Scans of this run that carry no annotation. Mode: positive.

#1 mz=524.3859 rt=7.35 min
strong (>30%): 100.9594 151.0736 184.0735 340.9226 369.8574 521.3896
medium (5-30%): 114.0731 231.2187 353.8104 364.8936 390.9651 480.8962 484.7407 488.7426 506.3717 511.0299 522.3481

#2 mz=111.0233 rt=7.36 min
strong (>30%): 88.0242 89.0053 97.0107 98.0053 106.0174 109.0236 111.0208
medium (5-30%): 102.9398

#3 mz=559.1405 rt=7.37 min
strong (>30%): 559.1330
medium (5-30%): 167.0524 168.0395 274.8433 331.2241 355.0534 372.0968 373.0962 409.3037 447.1218 468.7764 496.7766 514.7684 533.6254
weak (<5%): 184.9596 267.0213 299.0541 359.0268

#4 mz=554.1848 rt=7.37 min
strong (>30%): 223.0643 266.9944 281.0544 285.0025 371.1003
medium (5-30%): 225.0471 227.0504 285.1331 297.0836 298.0856 355.0701 356.0674 372.1074 373.1079 429.0958 448.0137 472.9969 510.9008

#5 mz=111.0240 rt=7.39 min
strong (>30%): 88.0072 89.0098 100.0125
medium (5-30%): 100.0292

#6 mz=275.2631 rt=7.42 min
strong (>30%): 257.2519
medium (5-30%): 171.9741 227.8484 233.8956 258.2516 259.0494 275.2614

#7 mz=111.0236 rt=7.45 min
strong (>30%): 92.0090 100.0158

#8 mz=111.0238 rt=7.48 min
strong (>30%): 99.5140 108.5207
medium (5-30%): 90.5101 100.0098 109.0200 109.5172

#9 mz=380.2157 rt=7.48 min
strong (>30%): 337.1675 339.1830 357.1954 358.1946
medium (5-30%): 157.0145 168.0341 174.9916 185.0128 185.0458 187.0043 189.0036 195.0670 203.0226 251.1270 340.1879 341.1760 354.1863 359.2014

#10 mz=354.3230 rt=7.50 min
strong (>30%): 145.0566 313.2901 331.3021
medium (5-30%): 77.0084 87.0321 117.0734 174.0557 179.0441 230.0997 262.2334 265.1332 292.9395 295.1096 314.2999 315.2932 332.2948 332.3188 349.3115

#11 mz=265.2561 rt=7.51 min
strong (>30%): 242.9542

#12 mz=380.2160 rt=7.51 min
strong (>30%): 170.9937 339.1875 357.1922
medium (5-30%): 142.0074 146.9987 172.9939 181.0644 186.0232 187.0090 194.9734 203.0376 241.0619 251.0538 283.0742 303.7758 321.2287 341.1684 359.1937

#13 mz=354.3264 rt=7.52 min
strong (>30%): 331.3043
medium (5-30%): 115.9646 147.0804 174.0587 209.1885 248.2473 252.1963 312.8217 313.2705 317.2549 329.9097 331.0061 331.2162 332.2922 333.3109 349.3076

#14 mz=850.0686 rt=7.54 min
strong (>30%): 583.9773 799.5026 807.9946
medium (5-30%): 184.0694 226.9970 227.9056 257.9436 295.0218 363.8683 411.9586 425.2640 509.6086 543.9590 560.7087 655.9675 675.9736 809.0028 846.0786

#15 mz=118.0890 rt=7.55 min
strong (>30%): 118.0859
weak (<5%): 98.0130

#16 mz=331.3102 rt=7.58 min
strong (>30%): 97.0521 111.1177 113.0797 125.0338 162.9088 164.1234 219.1828 295.2790

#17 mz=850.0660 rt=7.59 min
strong (>30%): 411.9417 807.9896 850.0613
medium (5-30%): 280.2648 288.8000 299.0614 338.9449 347.2899 402.7380 487.6725 503.1046 561.9733 606.2082 675.9716 676.0300 702.9356 808.4927 809.0364

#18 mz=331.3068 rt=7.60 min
strong (>30%): 331.3022
medium (5-30%): 77.0047 79.0260 117.0733 145.1054 154.1625 200.8688 284.1364 296.2017 329.1723
weak (<5%): 151.0265

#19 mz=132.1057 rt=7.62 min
strong (>30%): 86.0975 132.1017
medium (5-30%): 109.0181 111.0232 112.0982 117.9592 122.1395 123.8590

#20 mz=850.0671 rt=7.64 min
strong (>30%): 807.9977
medium (5-30%): 209.0775 255.9883 285.8106 319.9267 420.2364 431.9377 476.2662 495.2456 507.3772 531.2255 534.6596 535.0565 552.7476 672.5180 808.9859 847.3813 847.5641

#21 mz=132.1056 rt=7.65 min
strong (>30%): 86.0986
medium (5-30%): 87.0991 101.0123 111.0183 112.0165 114.9642

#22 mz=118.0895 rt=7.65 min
strong (>30%): 118.0867
weak (<5%): 84.6105

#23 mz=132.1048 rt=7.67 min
strong (>30%): 86.0972 132.1053
medium (5-30%): 98.9615 100.0162 109.0219 112.9641 115.9691 116.9721 121.0355 126.9579
weak (<5%): 99.8983 117.9586

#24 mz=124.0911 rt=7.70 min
strong (>30%): 124.0888
medium (5-30%): 123.0912 124.0510 124.1125

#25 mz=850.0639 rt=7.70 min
strong (>30%): 808.0077 850.0641
medium (5-30%): 184.0667 221.0858 230.9262 254.8311 286.8959 304.9123 410.1363 563.9482 588.5759 635.9633 705.0526 705.7515 728.9464 761.5021 808.9881 835.8557

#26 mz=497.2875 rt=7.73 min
strong (>30%): 168.0358 176.9805 185.0837 216.0109 234.9227 267.1156 301.1399 323.3495 329.2972 348.0377 399.2227 404.7100 412.7263 441.2163 443.1896 451.7690 477.1223 495.2508

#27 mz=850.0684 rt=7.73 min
strong (>30%): 807.9952
medium (5-30%): 118.0857 310.2509 322.9397 372.0944 431.9636 440.9851 448.7255 515.9553 521.6272 563.9587 675.9604 680.1677 723.8374 765.0034 808.1207 809.0114 835.5185

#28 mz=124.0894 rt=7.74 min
strong (>30%): 124.0858
medium (5-30%): 83.0633

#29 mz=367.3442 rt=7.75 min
strong (>30%): 173.1331 367.3397
medium (5-30%): 105.0660 112.1191 117.0707 117.1114 123.1219 133.1051 184.0753 213.1364 213.1699 228.8512 264.2670 295.1220 331.1899 349.2428 365.1419 365.3247

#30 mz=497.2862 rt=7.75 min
strong (>30%): 104.1067 115.9628 117.9595 163.1465 255.1177 275.0101 287.1031 412.6817 441.2351 441.4506 495.2552 495.4858
medium (5-30%): 104.1255 212.1374

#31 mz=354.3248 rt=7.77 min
strong (>30%): 331.3044
medium (5-30%): 99.0652 101.0402 117.0742 184.0654 311.2755 313.2918 332.2970 333.8291 348.8790 351.3356 352.1886

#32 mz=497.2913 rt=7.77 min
strong (>30%): 111.0799 180.0880 184.0683 187.0304 221.9121 224.0391 244.1519 313.7663 323.2141 385.1534 433.7388 441.2074 461.4278 478.3226 494.5979 495.3229 495.4465
medium (5-30%): 225.0672

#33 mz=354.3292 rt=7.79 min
strong (>30%): 331.3061
medium (5-30%): 99.0619 111.0603 136.1212 251.1453 253.1896 272.1217 273.8023 292.0706 295.1738 315.2872 318.1281 331.2271 332.2963 332.8168 349.3078

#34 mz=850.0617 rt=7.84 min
strong (>30%): 390.1920 808.0217 809.0173 809.9932
medium (5-30%): 184.8908 187.1093 369.9548 391.9546 473.9711 516.9761 543.9422 574.0511 587.5483 655.9626 716.5101 789.5032 825.0101 840.9098

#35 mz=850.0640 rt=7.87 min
strong (>30%): 807.9977
medium (5-30%): 175.9934 303.2255 375.7671 409.9462 465.7002 497.3670 519.2720 524.0860 537.3185 543.9677 562.7769 587.5326 649.7427 663.5178 678.2036 808.9913 809.9954

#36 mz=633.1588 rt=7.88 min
strong (>30%): 106.0283 223.0622 224.0842 266.9959 279.1981 282.0396 297.1068 333.9376 355.0764 373.1095 373.2247 375.1052 447.0633 518.8961 527.2029 612.0542 612.9923 614.6539

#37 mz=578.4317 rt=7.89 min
strong (>30%): 141.0896 184.0787 193.0234 258.1152 363.1725 373.3111 475.2871 487.3635 575.3889
medium (5-30%): 153.0177 237.1228 275.2045 356.3232 404.2347 537.3283 560.3984 563.5370 575.4714

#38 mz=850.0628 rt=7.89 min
strong (>30%): 807.9957 850.0614
medium (5-30%): 190.9026 257.9975 281.0436 297.9373 319.9312 354.2839 361.0302 383.7325 471.9704 505.3897 543.9766 563.9553 675.9784 725.7012 809.0039 809.0413

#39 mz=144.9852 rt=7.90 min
strong (>30%): 121.9697
medium (5-30%): 105.5171

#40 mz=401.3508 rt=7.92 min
strong (>30%): 95.0891 135.1200 149.0980 153.0647 159.1209 169.1199 201.1263 204.1038 209.1333 239.1825 285.8090 323.2709 343.2000 365.3241 378.0035 383.3309 387.0012 399.2185

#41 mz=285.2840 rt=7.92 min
strong (>30%): 233.9017 285.2834
medium (5-30%): 103.0791 111.0902 125.1321 148.9584 159.1383 160.1484 185.0438 215.2053 230.8660 233.2135 238.1856 243.9618 244.8921 250.2626 261.9011 270.1252

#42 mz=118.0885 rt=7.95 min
strong (>30%): 118.0873
medium (5-30%): 118.0541 118.1225
weak (<5%): 118.3773

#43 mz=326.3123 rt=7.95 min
strong (>30%): 267.2686 285.2808
medium (5-30%): 97.1031 117.0917 123.1162 128.0105 149.1359 153.1270 199.0410 201.1831 229.2191 245.0403 265.0360 279.9064 286.2769 291.0803 303.2917 304.3039

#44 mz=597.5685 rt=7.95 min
strong (>30%): 597.5677
medium (5-30%): 95.1058 168.0355 171.1139 192.8707 275.1700 281.1098 291.1563 345.2974 356.0672 429.1691 440.8554 503.3548 516.3961 540.3157 541.7176 577.3576 595.3442

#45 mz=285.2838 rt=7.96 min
strong (>30%): 285.2809
medium (5-30%): 103.0680 107.0888 129.0940 131.1125 163.1443 181.0812 181.1554 201.1730 202.8549 203.8657 225.1160 243.8854 261.8896 279.9135
weak (<5%): 89.0581

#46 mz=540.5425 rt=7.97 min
strong (>30%): 540.5350
medium (5-30%): 207.0682 256.2619 283.2548 283.2786 284.3022 299.3031 311.3078 399.8508 442.9604 493.1515 511.3186 538.5410
weak (<5%): 239.1489 263.1703 312.2980 481.2408 500.2977

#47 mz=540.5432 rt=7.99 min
strong (>30%): 126.0703 209.1832 240.8925 256.2739 257.2723 282.2856 284.2615 311.3094 346.9793 384.0976 463.7785 497.2624 506.1461 524.3622 537.3386 538.2157
medium (5-30%): 401.2673 446.7035

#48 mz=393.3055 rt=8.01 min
strong (>30%): 181.1961 268.1159 282.1676 322.8912 359.1910 390.6529
medium (5-30%): 126.1647

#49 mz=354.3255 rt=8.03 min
strong (>30%): 117.0746 331.2986 354.3238
medium (5-30%): 279.0480 298.1102 314.2964 326.6521 332.3167
weak (<5%): 330.7490

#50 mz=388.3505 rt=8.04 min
strong (>30%): 129.0566 147.0663 241.1798 259.1885 371.3172
medium (5-30%): 101.0592 111.0468 112.0507 113.1360 148.0757 149.0233 260.1994 372.3209
weak (<5%): 173.9981 203.1808 241.2347 273.0789

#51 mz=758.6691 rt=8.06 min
strong (>30%): 393.2973
medium (5-30%): 129.0578 259.1874 371.3167 372.3188 394.2990

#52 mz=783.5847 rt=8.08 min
strong (>30%): 393.2982 413.2624
medium (5-30%): 184.0763 394.2997 414.2665
weak (<5%): 783.5847

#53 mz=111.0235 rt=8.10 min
strong (>30%): 97.0084 109.0236
medium (5-30%): 101.0115

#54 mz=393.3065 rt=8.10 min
strong (>30%): 113.1358 149.0246 211.0420 322.9033 331.1783 333.2435 333.8170 349.1898 367.1923 391.2412
medium (5-30%): 150.0205 302.2259

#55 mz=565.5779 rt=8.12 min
strong (>30%): 282.2819 310.3130
medium (5-30%): 281.2915 299.3142 301.3088 328.3452 338.1782 396.7302 406.3058 414.9026 415.8000 444.8631 512.4090 550.0170

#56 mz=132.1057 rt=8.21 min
strong (>30%): 86.0983 132.1039
medium (5-30%): 100.0147 115.9720 116.9772

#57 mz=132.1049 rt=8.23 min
strong (>30%): 86.0979 132.1029
medium (5-30%): 106.8446 118.0217 120.0219

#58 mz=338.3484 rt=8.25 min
strong (>30%): 97.1045 100.0812 111.0803 135.1196 321.3142
medium (5-30%): 121.1012 123.1170 125.1272 128.1043 139.1529 143.1267 191.1880 213.2018 303.3057 304.3058 322.3233 323.2130 323.3159

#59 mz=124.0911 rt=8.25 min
strong (>30%): 124.0890
medium (5-30%): 123.0919
weak (<5%): 123.9680

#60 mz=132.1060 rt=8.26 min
strong (>30%): 86.0995 132.1052
medium (5-30%): 109.9789 126.9676

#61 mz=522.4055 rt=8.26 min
strong (>30%): 110.0704 168.0325 184.0723 350.3796 368.3944
medium (5-30%): 104.1083 124.9961 182.8751 220.7883 268.3275 282.0479 350.3313 369.3912 376.3279 422.7738 482.6885 504.2378 507.3725

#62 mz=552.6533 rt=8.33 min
strong (>30%): 187.1323 215.9935 269.1725 285.0134 306.8886 372.0876 491.9378 550.6230
medium (5-30%): 276.0214 298.3495 371.1097 384.7380 385.0780 409.2295 474.4610 510.9417 533.4627 550.0751

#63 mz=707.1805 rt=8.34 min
strong (>30%): 266.9971 289.9543 622.0367 707.1777
medium (5-30%): 200.9902 269.0972 295.8986 372.1104 373.1082 380.7599 397.2564 447.1279 477.8447 562.6119 583.5826 660.1480 660.5034 705.2759

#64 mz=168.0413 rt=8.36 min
strong (>30%): 151.0136
medium (5-30%): 82.0277 126.0673

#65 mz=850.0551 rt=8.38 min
strong (>30%): 319.9284 487.9678 807.9949
medium (5-30%): 128.0793 225.9305 256.9796 307.2360 315.9323 317.9431 413.8433 547.6412 563.9700 565.3577 643.8481 655.9677 809.0363 847.5833 847.9385

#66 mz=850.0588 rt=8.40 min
strong (>30%): 237.1040 523.9550 583.9546 808.0216
medium (5-30%): 285.2469 288.0032 299.9231 310.3124 355.0713 358.9387 384.7753 419.9509 519.4047 693.9913 806.2695 808.9989 810.9919 822.2108

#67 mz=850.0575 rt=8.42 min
strong (>30%): 807.9953
medium (5-30%): 124.9987 164.9583 184.0761 195.0572 245.9358 250.9466 284.8251 301.0533 319.9378 356.0670 429.9438 451.9576 453.2480 502.8604 512.3807 548.6335 809.0139

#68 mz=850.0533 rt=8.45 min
strong (>30%): 807.9973
medium (5-30%): 167.0653 211.0409 248.0347 261.1730 299.9311 312.9199 386.1790 386.7385 481.9862 485.3579 520.8496 563.9744 617.5087 678.6998 684.4055 808.9906 850.0467

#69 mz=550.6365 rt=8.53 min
strong (>30%): 117.9607 213.0802 263.1324 266.9886 283.2987 297.3385 298.3531 310.3088 316.9588 321.1504 344.8658 400.0201 424.7325 513.3584 536.9562 547.3986 548.2275
medium (5-30%): 333.2404

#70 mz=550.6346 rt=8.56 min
strong (>30%): 282.2851 550.6281
medium (5-30%): 184.0589 192.0680 207.0288 218.1052 236.1648 252.9029 253.1785 283.2949 296.3307 343.7700 384.3264 392.8453 466.4182 512.0726 532.5199 548.4103

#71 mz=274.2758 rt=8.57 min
strong (>30%): 157.0908 190.0975 226.8620 241.0874 274.2790
medium (5-30%): 113.0571 163.0687 216.0057

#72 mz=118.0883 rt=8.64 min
strong (>30%): 118.0877
medium (5-30%): 117.0564 118.1248

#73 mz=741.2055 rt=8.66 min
strong (>30%): 281.0506 299.0614 429.0859 503.1100
medium (5-30%): 239.1034 265.0187 282.0590 283.0267 300.0688 301.0649 344.9720 345.9715 359.0222 415.0329 416.0218 738.5231 738.5627 739.5552

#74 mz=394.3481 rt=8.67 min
strong (>30%): 118.0888 152.1032 192.9897 224.0482 251.1760 257.0903 267.2603 308.2339 322.2182 322.2499 323.2485 337.1207 392.3371
medium (5-30%): 125.0358 249.2899 335.2187 378.3111

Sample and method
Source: Homo sapiens
MS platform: maXis
Study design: Cultures of human cells and their media were analysed by LC-MS on a maXis instrument.
Preparation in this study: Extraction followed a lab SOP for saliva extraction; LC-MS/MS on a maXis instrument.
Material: cell culture
Method: maXis
Project: Human cell cultures
Accession: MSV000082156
